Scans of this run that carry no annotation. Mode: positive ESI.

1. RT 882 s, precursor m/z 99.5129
mz	79.0008	87.0023	88.0059	91.9877	96.0054	97.0106	98.0094
Intensity	26	15	75	14	11	100	21

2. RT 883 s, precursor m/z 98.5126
mz	74.9387	87.0051	87.0736	90.0082	90.9474	92.0718	95.0095	96.0098	97.0117
Intensity	8	59	3	7	13	7	12	100	48

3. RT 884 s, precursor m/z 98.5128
mz	78.0007	86.0087	87.0055	88.0049	90.9491	96.0100	97.0119
Intensity	19	7	100	8	5	86	22

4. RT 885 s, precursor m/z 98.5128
mz	78.0008	79.0194	86.0067	86.9833	87.0057	88.0083	88.9896	95.0125	96.0098	97.0116
Intensity	9	6	13	5	100	13	9	5	72	17

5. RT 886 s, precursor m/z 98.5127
mz	77.0015	77.9985	78.9996	79.0227	87.0050	88.0248	90.9478	95.0118	96.0090	97.0104
Intensity	6	7	5	8	100	6	7	7	94	37

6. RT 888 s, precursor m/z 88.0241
mz	77.4154	78.0005	86.0023
Intensity	50	100	42

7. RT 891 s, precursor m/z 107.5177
mz	86.0079	87.0064	88.9344	95.0120	97.0288	97.9572
Intensity	31	38	26	42	100	29

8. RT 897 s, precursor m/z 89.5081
mz	77.9998	82.9980	86.0069	86.8986	87.0054	87.0687	88.0038
Intensity	5	2	1	1	100	1	1

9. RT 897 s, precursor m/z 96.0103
mz	78.0003	79.0040	81.9346	85.0080	86.0074	87.0054	87.9989	89.0045	90.9486	96.0099
Intensity	7	2	1	3	8	100	2	3	15	45

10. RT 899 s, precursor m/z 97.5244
mz	79.0006	87.0051	88.0054	90.9487	96.0101
Intensity	8	100	13	15	18

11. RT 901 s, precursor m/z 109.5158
mz	78.0001	86.0080	87.0056	88.0055	96.0100	97.0112	98.0078	99.9471	105.0154	106.0165
Intensity	11	6	100	6	44	19	4	3	3	2

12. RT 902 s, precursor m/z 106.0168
mz	78.0008	86.0082	87.0062	87.9927	88.0058	90.9469	96.0105	97.0107	98.0083	99.9490
Intensity	7	7	100	6	8	10	24	12	19	6

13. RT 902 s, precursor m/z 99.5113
mz	78.0004	79.9997	80.0107	86.0089	87.0058	90.9499	95.0123	96.0121	97.0095	98.0110
Intensity	8	4	6	9	100	14	6	32	22	7

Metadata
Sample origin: Citrus sinensis
Mass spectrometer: maXis 4G
Sample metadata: material: leaf; extract: ethanol (100%)
Study: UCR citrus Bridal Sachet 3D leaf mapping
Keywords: citrus, orange, HLB, greening, leaf
